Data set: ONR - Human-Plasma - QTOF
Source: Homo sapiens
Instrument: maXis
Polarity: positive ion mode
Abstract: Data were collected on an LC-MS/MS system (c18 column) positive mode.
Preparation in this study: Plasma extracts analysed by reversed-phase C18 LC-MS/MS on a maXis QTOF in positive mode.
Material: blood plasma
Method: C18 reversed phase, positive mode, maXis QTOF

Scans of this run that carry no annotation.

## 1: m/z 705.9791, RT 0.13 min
602.022   158; 603.042   43; 622.040   95
644.008   999; 645.015   162; 685.969   62
705.981   366

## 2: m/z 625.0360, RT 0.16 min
393.970   22; 455.988   21; 475.994   24
477.989   43; 540.006   105; 558.016   31
622.029   999; 623.032   183

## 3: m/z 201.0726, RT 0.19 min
84.960   999; 88.953   67; 102.969   99
108.960   68; 124.938   178; 126.971   53
128.971   48; 140.918   72; 142.948   109
144.984   48; 158.927   220; 160.961   77
170.927   46; 176.935   52

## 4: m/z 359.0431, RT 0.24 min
126.974   81; 132.003   230; 146.018   122
199.990   367; 204.024   258; 226.005   77
243.033   64; 255.033   232; 257.048   165
269.048   999; 270.052   92; 301.038   387
315.053   73; 359.043   548

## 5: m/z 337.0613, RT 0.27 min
132.003   486; 138.052   89; 146.018   385
175.045   291; 178.008   280; 203.076   337
204.024   648; 217.056   122; 221.052   107
233.050   190; 235.066   84; 261.046   100
279.056   618; 337.061   999

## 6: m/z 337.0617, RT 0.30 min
132.003   397; 138.053   139; 146.019   268
175.046   275; 178.008   241; 189.060   93
203.076   333; 204.024   628; 233.051   203
235.068   97; 261.043   151; 279.057   675
280.059   82; 337.062   999

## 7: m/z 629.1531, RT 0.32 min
160.060   66; 169.038   69; 213.001   51
215.015   32; 234.979   45; 293.096   81
315.077   93; 331.044   125; 337.060   999
338.066   146; 350.014   58; 375.008   126
393.023   179; 555.039   30

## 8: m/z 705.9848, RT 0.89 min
84.081   65; 602.026   140; 603.026   48
622.035   77; 644.010   999; 645.009   120
705.977   270

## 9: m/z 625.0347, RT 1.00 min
393.971   24; 475.994   23; 477.988   40
540.006   111; 558.017   37; 622.029   999
623.032   191

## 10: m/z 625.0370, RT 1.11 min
393.971   21; 455.986   21; 477.990   43
540.006   114; 558.017   38; 622.029   999
623.032   180

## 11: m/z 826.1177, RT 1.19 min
188.070   310; 189.075   48; 205.097   156
206.099   25; 622.029   999; 623.030   139

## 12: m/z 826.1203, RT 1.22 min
188.070   294; 189.074   49; 205.097   142
206.100   21; 622.028   999; 623.032   128

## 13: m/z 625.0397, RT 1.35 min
393.971   25; 455.987   23; 475.994   24
477.990   45; 540.006   125; 558.017   38
622.029   999; 623.032   187

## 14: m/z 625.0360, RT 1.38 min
393.970   25; 455.987   22; 475.993   26
477.989   47; 540.006   119; 558.016   40
622.029   999; 623.031   173

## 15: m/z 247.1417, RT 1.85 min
118.064   392; 119.067   48; 142.062   139
143.075   114; 144.080   159; 145.084   73
146.059   999; 147.062   54; 160.073   52
170.060   116; 171.066   71; 188.070   519

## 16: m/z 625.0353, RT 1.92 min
393.970   25; 455.989   22; 475.993   22
477.990   43; 540.006   107; 558.017   39
622.029   999; 623.032   190

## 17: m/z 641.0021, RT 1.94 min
602.023   999

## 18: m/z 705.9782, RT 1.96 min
540.012   42; 602.023   133; 622.021   60
644.013   999; 645.020   148; 705.973   140

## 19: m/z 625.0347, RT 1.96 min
393.971   21; 475.995   21; 477.990   43
540.006   111; 558.018   35; 622.029   999
623.032   181

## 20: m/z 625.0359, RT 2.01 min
455.987   22; 475.996   20; 477.989   42
540.007   108; 558.017   32; 622.029   999
623.031   186

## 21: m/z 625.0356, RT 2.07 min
393.971   25; 475.992   24; 477.990   43
540.006   112; 558.018   34; 622.029   999
623.032   176

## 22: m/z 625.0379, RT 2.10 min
393.971   23; 455.988   21; 475.993   24
477.989   41; 540.006   109; 558.016   38
622.029   999; 623.032   182

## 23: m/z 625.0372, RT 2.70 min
393.971   22; 455.988   21; 475.993   25
477.989   39; 540.006   111; 558.017   36
622.028   999; 623.031   178

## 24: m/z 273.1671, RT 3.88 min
158.924   53; 271.152   114; 273.167   999

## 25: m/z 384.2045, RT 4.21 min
140.067   120; 144.081   138; 177.117   132
295.194   146; 313.204   181; 331.215   418
384.200   999

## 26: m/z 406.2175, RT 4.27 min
98.988   74; 218.100   83; 246.183   236
406.215   999

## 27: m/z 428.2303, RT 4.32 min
189.044   47; 233.075   53; 425.723   73
428.230   999

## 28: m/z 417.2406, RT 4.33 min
89.060   113; 133.085   79; 233.077   999
234.083   125

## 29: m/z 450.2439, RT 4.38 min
89.060   62; 133.085   35; 144.078   34
277.096   35; 425.214   36; 436.256   29
447.234   42; 447.745   29; 448.269   28
450.242   999

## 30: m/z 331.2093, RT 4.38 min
199.127   10; 210.088   11; 213.101   12
227.080   12; 227.118   46; 240.089   24
241.098   17; 255.112   157; 256.119   16
273.126   10; 283.107   24; 301.118   20
329.192   35; 331.209   999

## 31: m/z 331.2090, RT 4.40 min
131.001   10; 176.893   17; 198.076   13
210.091   18; 227.117   31; 239.081   16
240.092   16; 241.098   17; 255.112   143
256.112   20; 273.166   19; 329.193   84
331.209   999

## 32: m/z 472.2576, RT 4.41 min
89.058   21; 133.086   16; 144.075   11
151.078   8; 177.110   21; 277.102   10
290.214   8; 393.207   9; 447.237   9
469.246   55; 469.750   39; 470.237   10
472.257   999

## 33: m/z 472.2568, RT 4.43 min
89.061   57; 133.084   32; 135.003   43
142.935   41; 217.102   32; 259.084   28
277.092   35; 469.250   53; 469.758   40
470.268   31; 472.258   999

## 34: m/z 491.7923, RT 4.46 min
89.061   999; 95.048   263; 111.041   368
133.087   868; 172.073   250; 177.110   596
251.098   339; 300.196   243; 332.218   455
489.317   259

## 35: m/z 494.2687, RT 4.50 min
80.055   115; 89.060   592; 102.068   283
111.073   125; 124.081   112; 133.085   595
177.112   279; 300.196   326; 332.223   999
333.225   161; 385.046   152; 464.265   186
492.295   464; 494.270   331

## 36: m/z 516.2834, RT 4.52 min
123.043   27; 166.091   26; 472.252   27
513.273   73; 513.778   34; 516.282   999

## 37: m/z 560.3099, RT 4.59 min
89.058   15; 111.045   15; 133.088   28
140.069   15; 199.021   26; 387.209   28
388.216   16; 540.321   17; 557.798   20
558.328   16; 560.308   999

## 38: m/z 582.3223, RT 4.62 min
89.059   15; 133.086   44; 144.077   24
177.113   19; 221.138   11; 558.016   11
579.311   23; 579.836   12; 580.317   19
582.322   999

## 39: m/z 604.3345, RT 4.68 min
89.059   203; 133.085   182; 166.091   66
299.137   83; 301.122   51; 601.327   98
604.333   999

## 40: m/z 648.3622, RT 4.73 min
133.086   51; 144.076   42; 645.009   63
648.361   999

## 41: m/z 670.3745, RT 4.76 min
133.088   56; 144.078   95; 205.095   64
371.173   45; 622.026   140; 623.031   60
649.252   89; 650.246   44; 670.376   999

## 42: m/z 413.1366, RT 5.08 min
133.101   55; 135.115   26; 142.938   999
143.086   33; 144.938   51; 145.101   38
157.100   38; 171.115   40; 183.114   59
213.163   154; 225.159   28; 253.195   176
254.199   57; 331.220   38

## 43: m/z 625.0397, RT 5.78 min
393.970   23; 455.988   20; 475.992   23
477.989   42; 540.006   107; 558.018   36
622.029   999; 623.031   181

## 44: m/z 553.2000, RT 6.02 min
221.002   174; 331.164   188; 332.170   22
371.181   33; 377.170   999; 378.174   288
379.171   25; 383.184   27; 487.190   24
507.201   72; 508.205   23; 535.185   24
551.283   24; 553.199   533

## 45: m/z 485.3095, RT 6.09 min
105.070   52; 483.290   168; 485.309   999

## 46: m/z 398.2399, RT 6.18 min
379.317   150; 398.244   999

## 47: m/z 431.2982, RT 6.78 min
221.118   33; 337.206   41; 355.217   172
373.223   97; 431.297   999

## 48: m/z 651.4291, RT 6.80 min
649.450   53; 651.428   999

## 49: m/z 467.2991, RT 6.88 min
85.029   22; 465.283   156; 467.298   999

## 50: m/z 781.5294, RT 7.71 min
781.529   999

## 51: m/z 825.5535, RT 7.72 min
823.492   55; 825.556   999

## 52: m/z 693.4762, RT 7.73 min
343.227   11; 693.477   999

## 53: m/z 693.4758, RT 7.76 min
693.376   23; 693.476   999

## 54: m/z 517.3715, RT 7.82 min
343.221   249; 355.208   37; 446.233   227
448.233   41; 483.312   30; 517.370   999

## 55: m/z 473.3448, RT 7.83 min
123.081   29; 140.038   425; 142.030   23
305.153   32; 343.220   21; 355.216   33
473.345   999

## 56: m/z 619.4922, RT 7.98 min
289.943   63; 321.239   116; 331.953   91
351.960   70; 393.971   190; 413.975   106
415.973   109; 455.987   164; 457.984   45
475.994   191; 477.990   349; 540.006   999
541.007   74; 558.018   322

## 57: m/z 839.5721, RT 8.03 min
343.225   41; 839.571   999

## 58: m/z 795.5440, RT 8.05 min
343.225   15; 795.544   999

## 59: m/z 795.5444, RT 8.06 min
343.229   8; 795.546   999

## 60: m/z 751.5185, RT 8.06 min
343.223   8; 751.519   999
